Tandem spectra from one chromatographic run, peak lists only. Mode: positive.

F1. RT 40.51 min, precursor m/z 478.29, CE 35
-----
337.34 100
460.32 4
-----

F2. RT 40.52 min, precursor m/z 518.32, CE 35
-----
184.07 100
500.42 70
-----

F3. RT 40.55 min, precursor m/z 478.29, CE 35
-----
337.35 100
419.41 3
460.19 6
-----

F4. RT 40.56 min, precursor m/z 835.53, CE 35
-----
575.44 10
579.66 13
648.89 17
650.57 11
651.52 13
652.62 10
693.53 15
720.77 10
773.28 100
774.62 55
775.67 58
776.52 47
817.04 22
817.82 10
-----

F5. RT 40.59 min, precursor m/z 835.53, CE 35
-----
419.69 11
454.46 16
518.62 12
575.50 26
652.39 18
693.67 12
694.50 15
772.43 29
773.54 100
774.59 64
775.54 45
776.44 50
789.51 15
816.97 20
-----

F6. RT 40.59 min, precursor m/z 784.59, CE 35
-----
386.35 16
387.38 36
461.32 12
502.55 23
642.88 65
643.71 100
686.70 13
699.13 15
716.42 12
724.38 32
725.49 42
741.23 17
749.75 13
766.63 24
-----

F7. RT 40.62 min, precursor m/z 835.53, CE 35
-----
575.56 21
631.31 14
647.78 16
648.70 28
651.73 21
693.28 23
694.45 24
772.53 53
773.65 100
774.54 73
775.49 93
776.52 29
816.39 16
817.49 16
-----

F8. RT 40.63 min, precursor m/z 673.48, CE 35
-----
407.38 4
425.37 9
478.37 5
509.26 4
532.68 6
575.60 100
584.75 4
589.29 4
615.52 8
627.49 4
629.60 4
641.57 7
654.66 4
655.34 26
-----

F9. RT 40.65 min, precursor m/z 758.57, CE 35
-----
478.51 38
479.47 60
496.38 86
497.36 100
502.67 84
503.56 87
504.39 79
521.64 33
616.69 28
618.72 65
619.57 80
716.55 100
718.91 32
741.44 60
-----

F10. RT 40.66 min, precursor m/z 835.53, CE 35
-----
575.64 28
579.42 18
693.50 61
694.47 29
720.24 16
721.21 18
772.79 58
773.56 63
774.62 100
775.52 79
776.44 38
789.39 20
803.41 26
817.10 36
-----

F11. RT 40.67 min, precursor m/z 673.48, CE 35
-----
195.20 10
367.33 11
425.31 22
471.51 10
557.58 12
567.24 11
575.10 24
575.70 100
609.39 17
613.46 19
615.46 16
641.42 14
653.45 12
655.38 82
-----

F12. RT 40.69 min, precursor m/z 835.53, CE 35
-----
554.48 12
575.50 25
647.74 11
652.56 13
693.45 48
694.50 13
721.66 16
772.65 33
773.73 100
774.68 64
775.56 73
776.59 60
817.11 28
817.77 11
-----

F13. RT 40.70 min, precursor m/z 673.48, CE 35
-----
237.14 5
327.40 7
351.48 6
379.18 7
407.36 9
425.30 10
435.31 8
488.53 10
493.31 7
521.52 7
575.46 100
627.18 11
655.31 51
656.17 16
-----

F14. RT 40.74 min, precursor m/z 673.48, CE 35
-----
313.31 13
319.35 7
425.40 9
519.73 8
575.42 100
612.91 10
614.41 6
615.42 12
627.41 7
629.08 10
637.42 6
653.88 6
655.48 39
664.50 7
-----

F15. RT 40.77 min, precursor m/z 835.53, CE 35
-----
575.50 23
648.70 43
650.71 18
655.70 15
692.47 31
693.39 24
694.48 27
772.36 44
773.39 98
774.49 100
775.48 79
776.50 63
790.90 17
817.49 47
-----

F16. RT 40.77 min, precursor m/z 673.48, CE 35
-----
335.07 6
359.36 11
365.71 8
407.50 7
495.08 6
509.52 10
539.17 5
575.42 100
576.03 7
599.34 6
642.12 7
654.78 15
655.51 53
663.89 5
-----

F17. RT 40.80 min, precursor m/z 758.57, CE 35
-----
468.53 37
478.74 30
479.57 42
496.75 78
497.59 83
502.43 35
503.47 66
521.67 25
586.77 27
616.83 34
618.99 100
661.77 32
716.69 34
741.76 91
-----

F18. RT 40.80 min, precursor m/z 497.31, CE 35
-----
173.19 8
243.34 13
261.33 23
317.31 9
333.40 10
335.30 100
351.41 18
369.43 22
377.35 9
387.36 11
425.49 10
443.35 42
461.31 38
479.44 48
-----

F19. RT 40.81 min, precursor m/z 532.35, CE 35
-----
243.29 4
261.34 10
335.36 12
353.33 59
469.33 3
487.51 4
497.31 100
513.60 7
514.83 30
-----

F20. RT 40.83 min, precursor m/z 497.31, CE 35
-----
243.36 13
261.34 23
303.33 9
315.45 9
317.40 10
333.31 12
335.33 100
351.36 17
369.43 19
387.51 11
405.34 12
443.44 41
461.35 33
479.30 47
-----

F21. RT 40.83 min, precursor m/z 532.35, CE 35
-----
243.31 5
261.32 10
335.39 14
353.20 65
497.31 100
513.50 5
514.43 11
515.12 16
-----

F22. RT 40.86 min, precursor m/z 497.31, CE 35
-----
243.35 12
261.36 23
315.35 9
317.47 9
333.33 11
335.27 100
351.42 20
369.33 22
377.30 10
387.37 8
405.31 10
443.38 39
461.39 33
479.25 48
-----

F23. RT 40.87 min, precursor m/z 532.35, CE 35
-----
243.34 7
261.27 12
335.24 11
353.20 75
497.39 100
513.72 4
514.37 8
515.01 23
-----

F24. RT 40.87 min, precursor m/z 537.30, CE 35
-----
185.22 7
203.11 37
259.20 36
281.45 100
282.43 20
299.44 17
313.31 5
375.36 29
389.24 10
407.47 4
429.21 6
477.41 5
481.42 7
519.38 28
-----

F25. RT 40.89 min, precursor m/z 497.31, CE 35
-----
243.28 11
261.33 19
315.48 8
317.36 9
327.39 9
333.40 11
335.33 100
351.35 17
369.35 26
387.37 10
405.39 13
443.43 38
461.41 39
479.30 53
-----

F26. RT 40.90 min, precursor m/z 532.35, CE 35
-----
261.30 10
335.33 9
353.20 69
497.35 100
513.32 5
514.36 9
514.98 25
-----

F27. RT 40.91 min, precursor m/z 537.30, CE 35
-----
185.09 11
203.14 42
259.21 27
281.39 100
282.37 34
299.46 21
301.34 5
313.46 8
375.40 33
389.27 12
477.33 10
481.55 7
491.42 11
519.35 24
-----

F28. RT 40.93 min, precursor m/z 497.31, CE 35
-----
243.34 10
261.32 20
303.38 12
315.31 10
327.33 10
333.41 12
335.33 100
351.37 21
369.41 22
387.36 11
405.36 11
443.44 43
461.49 34
479.36 49
-----

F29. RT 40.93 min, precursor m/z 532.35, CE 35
-----
243.44 4
261.33 8
335.34 8
353.22 68
497.31 100
514.46 21
515.29 9
-----

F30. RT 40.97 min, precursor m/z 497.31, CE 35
-----
243.35 15
261.36 24
303.41 8
315.42 9
335.43 100
351.30 19
369.43 19
387.38 11
405.31 14
441.25 9
443.45 37
461.42 38
478.69 13
479.40 52
-----

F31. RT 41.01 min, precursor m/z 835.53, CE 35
-----
647.68 11
648.58 12
691.62 19
693.37 75
694.68 18
721.35 13
761.06 11
772.50 36
773.55 86
774.61 59
775.58 100
776.45 36
799.46 13
817.58 25
-----

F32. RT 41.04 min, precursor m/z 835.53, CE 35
-----
454.37 22
575.56 28
651.53 19
652.78 26
693.65 40
694.74 24
721.17 28
773.06 81
773.76 100
774.57 70
775.30 66
776.51 49
781.44 17
817.59 25
-----

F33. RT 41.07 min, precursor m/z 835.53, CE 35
-----
555.17 23
647.71 31
648.74 15
652.78 18
692.06 16
693.48 48
694.87 23
761.59 18
772.36 17
773.62 89
774.64 76
775.66 100
776.58 63
817.57 33
-----

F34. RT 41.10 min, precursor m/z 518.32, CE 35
-----
184.17 28
500.39 100
-----

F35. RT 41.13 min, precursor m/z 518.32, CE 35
-----
184.07 28
500.44 100
-----

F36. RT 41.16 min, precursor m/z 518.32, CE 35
-----
184.16 28
500.41 100
-----

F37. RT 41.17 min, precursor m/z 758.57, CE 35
-----
399.46 26
479.41 33
480.65 36
495.96 42
497.38 55
502.57 91
503.40 26
504.57 39
577.10 33
618.38 86
619.50 100
648.43 24
714.42 25
716.68 49
-----

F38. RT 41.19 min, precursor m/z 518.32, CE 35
-----
184.05 28
500.44 100
-----

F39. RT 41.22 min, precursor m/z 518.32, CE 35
-----
184.13 29
500.42 100
-----

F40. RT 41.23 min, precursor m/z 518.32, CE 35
-----
184.12 36
500.39 100
501.37 31
-----

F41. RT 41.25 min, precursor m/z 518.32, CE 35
-----
184.10 31
500.42 100
-----

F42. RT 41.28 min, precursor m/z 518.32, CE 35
-----
184.05 28
500.44 100
-----

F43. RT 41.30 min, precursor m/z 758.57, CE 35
-----
425.47 28
437.50 24
456.92 28
479.54 25
496.44 100
497.50 48
503.57 57
504.47 33
533.47 24
576.73 26
587.49 26
619.56 45
741.69 60
742.60 34
-----

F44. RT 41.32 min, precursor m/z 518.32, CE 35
-----
184.07 28
500.39 100
-----

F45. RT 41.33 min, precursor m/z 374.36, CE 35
-----
122.12 5
312.49 4
326.45 100
338.49 5
356.49 47
-----

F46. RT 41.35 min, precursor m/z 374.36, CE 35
-----
122.12 5
312.52 3
326.40 100
338.47 6
356.47 44
-----

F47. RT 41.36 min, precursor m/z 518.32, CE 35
-----
184.08 32
500.38 100
-----

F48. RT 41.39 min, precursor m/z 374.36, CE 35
-----
122.05 5
312.47 3
326.46 100
338.49 6
356.45 50
-----

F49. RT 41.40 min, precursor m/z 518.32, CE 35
-----
184.09 30
500.42 100
-----

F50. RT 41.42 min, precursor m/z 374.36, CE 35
-----
122.13 6
326.53 100
338.51 7
356.46 52
-----

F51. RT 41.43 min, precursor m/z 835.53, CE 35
-----
443.53 16
554.99 27
591.13 16
647.60 15
651.70 20
655.20 15
693.56 51
721.32 14
772.49 32
773.53 94
774.46 97
775.55 100
776.54 37
817.48 47
-----

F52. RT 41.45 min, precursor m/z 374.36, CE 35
-----
122.10 5
326.41 100
338.44 5
356.47 49
-----

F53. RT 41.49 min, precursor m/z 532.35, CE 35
-----
243.27 10
261.37 22
335.41 13
352.83 12
353.45 100
369.40 6
405.16 6
423.23 3
489.44 3
497.26 27
514.07 14
514.92 46
-----

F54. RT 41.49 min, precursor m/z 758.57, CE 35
-----
455.12 32
478.30 68
479.29 41
496.46 83
497.45 81
502.67 44
503.64 63
504.35 35
576.30 34
618.73 69
716.65 31
727.38 30
741.50 34
742.59 100
-----

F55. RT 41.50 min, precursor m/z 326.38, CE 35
-----
184.28 5
186.24 100
308.30 4
-----

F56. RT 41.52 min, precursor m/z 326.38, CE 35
-----
184.26 5
186.26 100
308.24 5
309.25 3
-----

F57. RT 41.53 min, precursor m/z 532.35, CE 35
-----
243.37 5
261.35 15
335.31 10
353.29 100
369.27 11
384.29 8
387.39 3
404.86 3
405.46 10
423.31 9
424.17 6
497.27 24
513.82 4
514.95 41
-----

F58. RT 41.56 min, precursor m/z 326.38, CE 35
-----
184.25 5
186.28 100
308.30 5
309.25 3
-----

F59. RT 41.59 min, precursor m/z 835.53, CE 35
-----
575.49 18
648.46 14
651.73 15
692.68 25
693.77 88
694.52 29
772.70 56
773.49 85
774.64 76
775.65 100
776.51 38
799.64 16
817.41 57
818.12 19
-----

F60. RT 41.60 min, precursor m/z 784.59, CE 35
-----
387.50 24
502.37 8
504.58 19
522.40 11
607.44 11
641.63 18
642.54 42
643.57 100
696.40 11
723.56 12
724.59 29
725.46 30
741.47 11
766.49 32
-----

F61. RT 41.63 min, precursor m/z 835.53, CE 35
-----
519.38 17
561.49 22
575.57 23
646.83 18
651.74 18
693.49 55
694.47 26
772.32 23
773.40 50
774.68 56
775.79 100
776.77 30
816.92 17
817.52 45
-----

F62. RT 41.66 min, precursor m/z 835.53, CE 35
-----
579.17 27
617.59 21
648.37 31
651.50 24
693.59 69
694.62 54
719.38 22
721.50 22
772.37 57
773.37 100
774.53 82
775.47 76
776.50 51
816.93 45
-----

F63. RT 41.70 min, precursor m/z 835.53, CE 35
-----
575.45 63
648.55 51
651.49 43
692.50 43
693.56 81
694.52 62
721.22 38
750.36 47
772.46 68
773.47 99
774.49 100
775.48 98
776.65 62
817.02 56
-----

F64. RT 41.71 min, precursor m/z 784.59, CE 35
-----
337.35 9
385.35 8
387.32 11
461.23 9
522.47 8
608.64 24
629.55 9
642.61 32
643.49 100
655.39 10
686.74 12
724.49 22
725.43 48
766.37 49
-----

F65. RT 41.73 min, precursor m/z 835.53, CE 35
-----
575.63 35
646.94 31
693.53 61
709.93 19
721.37 29
759.43 19
772.68 26
773.55 54
774.40 73
775.52 100
776.57 52
789.77 19
816.24 20
817.19 66
-----

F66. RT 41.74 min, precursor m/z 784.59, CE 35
-----
319.54 9
385.53 11
387.45 15
502.63 12
504.56 20
599.55 7
608.57 8
641.70 15
642.38 26
643.56 100
723.53 10
724.58 34
725.44 12
766.56 12
-----

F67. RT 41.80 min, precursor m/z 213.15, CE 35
-----
181.16 100
-----

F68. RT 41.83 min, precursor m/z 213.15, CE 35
-----
181.13 100
-----

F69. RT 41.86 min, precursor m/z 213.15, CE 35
-----
181.12 100
-----

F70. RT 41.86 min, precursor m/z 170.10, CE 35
-----
91.97 100
93.02 19
128.02 4
141.91 3
143.03 10
152.02 10
152.97 17
154.97 11
157.87 4
170.13 25
-----

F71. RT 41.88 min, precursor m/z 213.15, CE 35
-----
181.11 100
-----

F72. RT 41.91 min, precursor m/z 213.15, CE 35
-----
181.12 100
-----

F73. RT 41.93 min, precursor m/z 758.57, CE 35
-----
423.27 31
478.41 68
479.69 58
496.35 79
497.36 60
502.80 83
503.54 34
529.17 30
587.43 43
616.49 37
617.54 39
619.00 100
716.10 43
741.48 66
-----

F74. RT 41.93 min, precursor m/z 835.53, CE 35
-----
454.44 24
557.54 20
575.45 30
692.56 21
693.46 100
694.47 64
721.49 19
772.41 29
773.61 89
774.47 51
775.57 84
776.54 36
789.48 22
817.58 30
-----

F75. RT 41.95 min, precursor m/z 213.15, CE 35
-----
181.12 100
-----

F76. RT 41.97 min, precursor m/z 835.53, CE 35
-----
478.53 29
575.42 27
648.48 29
649.68 27
651.55 26
693.53 83
694.50 56
772.60 65
773.49 83
774.59 83
775.57 100
776.63 89
816.33 30
817.41 66
-----

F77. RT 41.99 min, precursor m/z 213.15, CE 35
-----
181.13 100
-----

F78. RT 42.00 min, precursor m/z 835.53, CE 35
-----
539.55 18
575.60 27
579.05 40
647.36 19
648.31 27
671.97 22
693.57 61
694.38 25
747.75 21
773.42 100
774.46 72
775.64 51
776.62 32
817.54 45
-----

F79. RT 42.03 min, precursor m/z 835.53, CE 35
-----
453.86 22
575.57 24
631.94 17
692.17 16
693.37 55
694.07 45
694.68 30
719.54 19
772.62 41
774.18 66
775.44 100
776.57 85
789.65 20
817.54 29
-----

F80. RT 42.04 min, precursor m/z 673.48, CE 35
-----
239.30 9
285.33 8
425.39 29
486.43 8
509.29 8
557.21 8
561.44 23
575.02 16
575.64 100
603.88 8
615.38 21
629.47 20
654.81 32
655.60 38
-----

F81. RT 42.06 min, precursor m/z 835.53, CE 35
-----
578.73 20
619.42 19
691.43 25
693.52 78
694.60 48
721.42 19
772.61 19
773.53 79
774.70 91
775.68 100
776.55 24
799.37 24
816.88 26
817.68 65
-----

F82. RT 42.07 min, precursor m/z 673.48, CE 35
-----
407.32 7
411.53 7
425.54 13
471.51 7
493.43 7
543.48 9
575.46 100
587.78 9
613.55 15
615.50 23
627.62 9
628.75 10
641.30 8
655.27 63
-----

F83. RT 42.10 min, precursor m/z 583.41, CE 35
-----
221.22 13
364.35 4
377.40 5
385.45 4
399.35 6
425.41 9
477.57 4
491.46 100
547.51 3
565.45 18
-----

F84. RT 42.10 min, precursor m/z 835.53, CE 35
-----
453.98 19
619.39 19
651.57 21
691.78 19
693.36 49
694.17 48
705.55 23
761.30 19
772.51 33
773.49 74
774.54 76
775.49 100
776.35 65
817.50 49
-----

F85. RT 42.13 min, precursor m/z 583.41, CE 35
-----
221.16 12
377.39 5
385.47 4
399.47 5
425.41 9
477.52 4
491.43 100
547.46 3
565.43 15
-----

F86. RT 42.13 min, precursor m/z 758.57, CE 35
-----
439.48 18
455.49 24
479.04 47
496.76 52
497.59 39
502.52 79
503.46 100
504.44 25
521.43 20
618.65 52
661.54 23
685.72 19
700.40 24
716.49 45
-----

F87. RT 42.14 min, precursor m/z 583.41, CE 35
-----
221.18 16
222.29 6
364.42 4
376.36 4
377.39 6
378.49 6
385.37 6
425.41 9
426.41 8
478.41 5
491.47 48
492.45 100
565.50 17
566.49 26
-----

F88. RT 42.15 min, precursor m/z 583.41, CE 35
-----
221.28 13
364.38 4
375.32 3
377.32 5
385.40 4
399.37 5
425.41 9
477.36 6
491.44 100
565.43 17
-----

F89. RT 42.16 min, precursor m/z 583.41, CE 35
-----
221.14 17
222.23 7
377.38 8
378.40 6
391.32 6
399.36 7
425.41 11
426.45 11
478.48 7
491.47 76
492.46 100
548.50 8
565.47 23
566.57 32
-----

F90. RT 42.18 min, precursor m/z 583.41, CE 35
-----
207.29 3
221.15 13
377.34 5
385.46 4
399.43 5
425.51 11
477.49 3
491.44 100
565.42 15
-----

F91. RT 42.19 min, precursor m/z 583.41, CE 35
-----
221.23 19
222.24 6
375.40 5
377.33 9
378.37 7
425.37 12
426.51 9
477.39 10
478.44 6
491.46 73
492.48 100
548.57 6
565.46 26
566.53 29
-----

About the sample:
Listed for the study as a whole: Medicago truncatula, blank sample
Mass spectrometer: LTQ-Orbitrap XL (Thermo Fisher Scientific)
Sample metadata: treatment: 34S-labeled; cultivar: Jemalong A17; organism: Medicago truncatula; tissue: shoot
Title: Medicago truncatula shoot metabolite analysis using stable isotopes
